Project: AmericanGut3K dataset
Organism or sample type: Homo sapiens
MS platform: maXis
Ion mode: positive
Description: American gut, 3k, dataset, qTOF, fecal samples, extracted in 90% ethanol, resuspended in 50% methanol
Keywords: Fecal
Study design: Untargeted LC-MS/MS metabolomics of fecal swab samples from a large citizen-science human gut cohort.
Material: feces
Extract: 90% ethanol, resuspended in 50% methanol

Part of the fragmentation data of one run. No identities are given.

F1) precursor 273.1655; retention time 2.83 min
Mass  I
80.947  12
95.048  10
135.039  10
199.095  9
210.053  10
240.060  13
241.040  9
250.996  10
256.917  13
273.163  100

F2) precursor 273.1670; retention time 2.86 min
Mass  I
100.039  8
138.097  7
161.088  7
195.011  11
195.101  9
240.038  9
247.070  9
255.168  10
271.123  7
273.169  100

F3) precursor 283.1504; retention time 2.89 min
Mass  I
89.048  11
123.041  100
124.041  12
181.991  13
193.106  11
220.232  11
225.107  13
253.045  15
264.076  13
283.152  65

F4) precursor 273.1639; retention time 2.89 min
Mass  I
99.082  8
109.035  5
134.036  7
168.080  6
170.874  5
195.097  5
201.011  9
211.119  6
244.053  9
273.166  100

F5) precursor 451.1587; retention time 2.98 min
Mass  I
181.058  11
182.965  11
198.022  13
223.070  13
259.091  16
298.107  13
340.975  14
377.704  12
435.123  16
451.155  100

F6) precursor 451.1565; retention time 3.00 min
Mass  I
102.987  11
154.936  11
160.038  12
203.053  10
267.154  21
339.005  10
364.241  11
383.234  10
449.191  11
451.159  100

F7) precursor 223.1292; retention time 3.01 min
Mass  I
102.975  9
105.029  18
160.075  17
163.111  8
163.987  8
169.064  8
192.831  11
196.036  9
209.048  8
223.129  100

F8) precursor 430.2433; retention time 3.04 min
Mass  I
81.071  7
102.090  11
115.037  11
123.114  15
159.063  16
176.089  8
216.122  100
242.143  9
354.201  6
430.245  89

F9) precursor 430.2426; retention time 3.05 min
Mass  I
123.115  10
124.122  6
159.065  21
203.064  6
216.122  58
240.084  7
243.139  6
267.132  7
428.164  8
430.245  100

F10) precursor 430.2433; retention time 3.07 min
Mass  I
115.037  7
123.113  7
148.939  4
185.064  5
216.122  38
217.120  8
261.116  5
307.112  5
326.075  5
430.242  100

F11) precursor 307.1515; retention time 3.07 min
Mass  I
91.053  7
105.072  10
145.065  8
237.022  10
243.065  14
251.075  7
275.111  10
277.116  10
305.153  17
307.148  100

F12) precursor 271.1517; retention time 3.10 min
Mass  I
92.047  10
147.003  14
166.032  14
221.070  10
249.066  18
259.085  11
263.078  26
264.106  11
269.134  17
271.149  100
